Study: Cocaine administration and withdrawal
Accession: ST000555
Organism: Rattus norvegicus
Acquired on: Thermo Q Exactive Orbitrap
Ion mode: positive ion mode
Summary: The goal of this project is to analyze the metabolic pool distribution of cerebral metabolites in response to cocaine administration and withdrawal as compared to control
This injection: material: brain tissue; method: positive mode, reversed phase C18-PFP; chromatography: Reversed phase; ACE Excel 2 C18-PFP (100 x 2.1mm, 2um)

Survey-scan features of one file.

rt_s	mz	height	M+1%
295	293.0	5.9e4	-
295	405.0	5.2e4	-
295	272.1	4.0e4	-
295	406.1	3.8e4	-
296	293.6	6.5e4	-
296	506.1	3.8e4	-
296	113.2	2.9e4	-
296	244.1	9.6e4	-
296	415.3	3.8e4	-
296	341.4	2.9e4	-
297	505.4	4.5e4	-
297	497.3	2.9e4	-
297	268.1	7.2e4	-
297	500.3	3.4e4	-
298	201.0	9.0e4	-
298	299.2	5.3e4	-
298	238.1	3.1e4	-
298	482.1	2.9e4	-
299	248.1	1.1e5	-
299	473.4	7.4e4	-
299	451.2	7.2e4	43
299	394.2	5.5e4	-
299	466.1	3.5e4	-
299	498.2	1.3e5	36
299	338.2	7.6e4	-
299	343.3	7.5e4	-
299	231.2	5.8e4	-
299	350.2	5.2e4	-
299	318.2	2.9e4	-
299	250.1	4.7e4	-
300	269.0	6.0e4	-
300	304.2	4.1e4	-
300	269.2	7.5e4	-
300	309.1	3.5e4	-
300	214.2	3.2e4	-
301	232.1	1.1e5	-
301	215.1	8.0e4	-
301	264.0	7.2e4	-
301	316.2	3.6e4	-
301	288.1	7.0e4	-
301	221.2	5.4e4	-
301	262.1	5.0e4	-
301	266.2	3.1e4	-
302	196.8	1.2e5	-
302	254.1	8.0e4	-
302	332.1	7.7e4	-
302	95.5	7.4e4	-
302	241.1	6.9e4	-
302	305.2	6.7e4	-
302	237.1	4.4e4	-
302	337.2	4.0e4	-
302	395.1	3.4e4	-
302	315.2	3.1e4	-
302	564.5	2.8e4	44
302	294.1	9.3e4	-
302	351.2	4.5e4	-
302	286.2	3.9e4	-
302	448.1	3.7e4	-
303	239.2	9.3e4	-
303	233.3	8.9e4	-
303	295.2	7.2e4	-
303	558.3	4.6e4	-
303	526.3	4.3e4	-
303	598.3	4.1e4	-
303	86.5	3.9e4	-
303	527.3	3.4e4	-
303	623.1	3.1e4	-
303	216.2	8.6e4	-
303	397.1	3.4e4	-
304	389.2	5.8e4	-
304	373.2	3.6e4	-
304	391.2	3.2e4	-
304	561.9	2.9e4	-
304	339.3	8.5e4	-
304	299.2	7.6e4	-
304	416.3	3.3e4	-
304	556.1	3.0e4	-
305	284.1	1.2e5	-
305	519.9	1.0e5	-
305	267.2	1.3e5	-
305	454.0	1.0e5	-
305	459.3	4.3e4	-
305	539.5	6.4e4	-
305	545.5	5.2e4	42
305	525.3	3.4e4	-
305	503.2	3.1e4	-
306	570.2	9.2e4	52
306	325.2	8.1e4	-
306	523.2	4.3e4	-
306	417.3	3.1e4	-
306	436.3	2.9e4	-
306	569.5	2.9e4	-
306	462.3	2.9e4	-
307	251.2	8.1e4	-
307	276.1	5.0e4	-
307	328.3	3.9e4	-
307	305.4	3.8e4	-
307	510.5	3.3e4	-
307	388.2	3.2e4	-
307	358.4	2.9e4	-
307	244.1	8.7e4	-
307	268.2	6.5e4	-
307	282.4	5.1e4	-
308	243.1	9.8e4	-
308	259.2	7.1e4	-
308	616.4	3.8e4	-
308	621.6	3.4e4	-
308	225.2	9.6e4	-
308	265.2	7.7e4	-
308	353.4	7.2e4	-
308	236.2	7.0e4	-
308	327.3	6.5e4	-
308	344.1	5.9e4	-
308	423.2	4.5e4	-
308	224.4	3.8e4	-
308	317.2	3.1e4	-
308	445.2	3.1e4	-
308	615.3	3.0e4	-
308	465.1	3.0e4	-
308	669.8	3.0e4	-
309	383.1	1.1e5	-
309	345.3	5.5e4	-
309	376.2	4.7e4	-
309	428.4	4.0e4	-
309	378.1	3.7e4	-
309	377.2	3.4e4	-
309	455.2	3.1e4	-
309	439.4	2.9e4	-
309	322.2	3.2e4	-
309	456.1	3.1e4	-
309	466.2	6.5e4	47
309	574.2	6.5e4	46
309	213.2	4.8e4	-
309	468.5	3.1e4	-
310	297.2	1.3e5	30
310	320.1	1.0e5	-
310	296.1	6.0e4	-
310	651.1	6.0e4	-
310	294.1	5.9e4	-
310	343.2	5.7e4	-
310	321.2	4.0e4	-
310	281.2	4.0e4	-
310	316.1	3.2e4	-
310	277.2	5.7e4	-
310	387.4	4.2e4	-
310	482.3	4.0e4	49
310	568.2	2.8e4	-
311	611.4	3.5e4	-
311	119.0	3.4e4	-
311	644.3	3.1e4	-
311	642.3	9.6e4	42
311	249.2	7.3e4	-
311	533.8	5.2e4	-
311	194.6	4.4e4	-
311	674.3	3.9e4	-
311	440.6	3.6e4	-
311	457.2	3.6e4	-
311	452.2	3.5e4	-
311	496.3	3.4e4	-
312	456.4	5.8e4	-
312	341.3	4.4e4	-
312	193.2	3.0e4	-
312	360.1	8.6e4	-
312	365.2	5.4e4	-
312	256.2	3.3e4	-
313	314.2	1.1e5	-
313	319.2	5.1e4	-
313	104.4	5.0e4	-
313	262.1	9.9e4	-
313	550.4	3.5e4	-
313	606.1	3.4e4	-
313	553.2	2.9e4	-
314	268.2	8.7e4	-
314	392.2	4.6e4	-
314	883.0	3.5e4	-
314	289.1	1.2e5	-
314	301.2	1.2e5	-
314	149.1	7.3e4	-
314	105.0	6.9e4	-
314	476.0	5.0e4	-
314	144.4	4.5e4	-
314	420.2	4.2e4	-
314	429.2	3.5e4	-
314	469.2	3.4e4	-
314	571.3	3.3e4	-
314	641.5	3.1e4	-
314	587.4	3.0e4	-
314	461.3	1.1e5	28
314	329.2	9.1e4	-
314	463.3	5.9e4	-
314	422.2	4.6e4	-
314	421.2	4.1e4	-
314	91.2	3.6e4	-
314	425.2	3.5e4	-
314	446.3	3.4e4	-
314	471.2	3.4e4	-
314	481.1	3.2e4	-
314	464.2	3.1e4	-
315	299.2	7.1e4	-
315	302.2	4.4e4	-
315	616.7	3.8e4	-
315	578.9	3.1e4	-
315	648.1	3.0e4	63
315	601.2	3.0e4	-
315	714.4	2.9e4	-
316	333.4	5.8e4	-
316	255.1	5.5e4	-
316	655.0	4.8e4	-
316	271.3	4.8e4	-
316	296.3	4.2e4	-
316	637.6	3.7e4	-
316	881.9	5.8e4	-
316	538.2	5.7e4	46
316	514.4	3.7e4	-
316	494.8	3.2e4	-
316	382.3	3.1e4	-
317	399.2	7.5e4	32
317	675.6	3.6e4	43
317	621.2	3.0e4	-
317	585.2	2.9e4	-
317	626.1	2.8e4	58
317	881.2	2.8e4	-
318	340.2	5.6e4	-
318	345.3	5.3e4	-
318	669.0	3.0e4	-
318	310.3	6.7e4	-
318	594.5	4.7e4	-
318	619.6	3.7e4	-
318	286.3	3.3e4	-
318	395.2	3.2e4	-
318	656.3	2.8e4	-
319	371.1	3.7e4	-
319	96.0	7.3e4	-
319	273.2	6.1e4	-
319	621.6	4.0e4	-
319	613.9	3.6e4	59
320	718.3	8.1e4	61
320	114.2	7.0e4	-
320	882.2	6.8e4	-
320	689.3	6.7e4	59
320	253.2	6.3e4	-
320	207.2	6.0e4	-
320	264.1	4.5e4	-
320	613.5	4.1e4	-
320	887.5	4.0e4	-
320	662.4	3.7e4	63
320	403.2	3.5e4	-
320	358.3	3.4e4	-
320	653.2	3.3e4	-
320	561.4	3.2e4	-
320	388.1	3.1e4	-
320	603.9	3.0e4	-
320	597.1	2.9e4	-
320	496.1	2.8e4	-
320	608.3	8.3e4	63
320	293.1	4.5e4	-
320	642.2	4.2e4	-
320	308.2	4.2e4	-
320	274.2	4.1e4	-
320	357.2	3.8e4	-
320	396.2	3.8e4	-
320	440.3	3.7e4	-
320	315.3	3.6e4	-
320	485.3	3.3e4	-
320	352.2	3.2e4	-
320	636.3	3.1e4	-
320	171.2	3.1e4	-
320	509.3	2.9e4	-
320	550.8	1.3e5	52
320	303.4	6.6e4	-
320	309.2	6.5e4	-
320	316.2	5.4e4	-
320	287.1	5.3e4	-
320	527.5	3.3e4	-
320	556.2	3.3e4	-
320	708.6	2.9e4	49
321	312.2	6.4e4	-
321	488.3	5.5e4	-
321	576.4	4.7e4	-
321	532.3	4.3e4	-
321	606.4	4.2e4	-
321	620.5	4.2e4	-
321	401.2	3.9e4	-
321	581.9	3.6e4	-
321	572.5	3.4e4	-
321	577.4	3.2e4	-
321	489.3	3.0e4	-
321	444.3	9.2e4	-
321	637.5	6.1e4	-
321	405.4	5.0e4	32
321	443.6	3.5e4	-
321	554.0	3.2e4	-
322	542.3	1.3e5	49
322	244.2	1.3e5	-
322	522.3	7.0e4	-
322	564.3	6.4e4	-
322	245.2	5.4e4	-
322	517.2	3.6e4	-
322	254.3	3.5e4	-
322	623.6	3.4e4	-
322	491.3	2.8e4	-
322	236.3	9.7e4	-
322	535.2	8.1e4	-
322	497.2	7.9e4	-
322	533.3	7.8e4	-
322	289.0	6.3e4	-
322	534.3	5.7e4	-
322	464.3	5.1e4	46
322	228.3	5.1e4	-
322	237.1	4.4e4	-
322	541.4	4.4e4	-
322	505.5	3.2e4	-
322	537.3	4.7e4	-
322	501.3	4.2e4	-
322	342.3	3.4e4	-
323	614.2	6.9e4	-
323	518.3	6.4e4	44
323	476.2	5.2e4	-
323	536.3	4.9e4	-
323	321.0	3.2e4	-
323	105.1	4.8e4	-
323	498.3	4.5e4	-
324	368.1	1.0e5	38
324	373.3	4.4e4	-
324	535.7	4.2e4	-
324	568.6	4.1e4	-
324	301.1	4.0e4	-
324	612.8	3.2e4	-
324	93.1	3.0e4	-
324	100.3	2.9e4	-
324	282.5	6.5e4	-
324	606.7	3.0e4	-
325	316.1	7.1e4	-
325	516.3	5.5e4	-
325	640.5	5.1e4	-
325	474.3	4.1e4	42
325	526.5	3.6e4	-
325	548.4	3.3e4	-
325	323.3	3.2e4	-
325	612.5	3.2e4	-
325	261.2	2.9e4	-
325	317.5	5.5e4	-
325	269.1	4.8e4	-
325	480.2	4.1e4	-
325	596.3	3.6e4	-
325	684.4	3.5e4	-
325	719.5	3.5e4	57
325	549.5	3.4e4	-
325	598.3	3.2e4	-
325	727.5	3.1e4	-
325	90.2	2.9e4	-
325	622.1	2.9e4	-
325	363.2	2.8e4	-
325	641.4	4.2e4	-
325	766.4	4.0e4	78
325	602.4	3.4e4	-
325	810.4	3.2e4	74
325	587.3	3.0e4	-
326	634.4	9.0e4	56
326	678.5	8.3e4	-
326	544.4	7.5e4	-
326	679.6	6.8e4	-
326	639.4	5.6e4	-
326	722.4	5.4e4	62
326	683.4	4.5e4	-
326	103.2	4.0e4	-
326	552.5	3.7e4	-
326	379.3	3.7e4	-
326	630.3	3.6e4	-
326	327.4	3.4e4	-
326	385.1	3.4e4	-
326	546.4	1.2e5	34
326	590.4	1.1e5	40
326	458.3	7.8e4	38
326	680.3	6.3e4	62
326	459.2	5.0e4	49
326	545.5	4.6e4	-
326	415.3	4.1e4	-
326	410.3	3.7e4	-
326	586.3	3.3e4	-
326	603.6	3.3e4	-
326	557.3	3.0e4	-
326	553.3	3.0e4	-
326	326.3	2.9e4	-
327	96.2	7.7e4	-
327	414.3	7.4e4	-
327	463.3	7.4e4	-
327	419.4	5.4e4	-
327	551.5	4.9e4	-
327	278.2	3.6e4	-
327	558.3	2.9e4	-
327	420.4	2.9e4	-
327	500.4	6.1e4	-
327	268.8	5.6e4	-
327	664.4	4.3e4	-
327	472.3	3.0e4	-
327	511.4	3.0e4	-
327	628.0	2.9e4	-
328	543.5	1.1e5	-
328	281.3	1.1e5	-
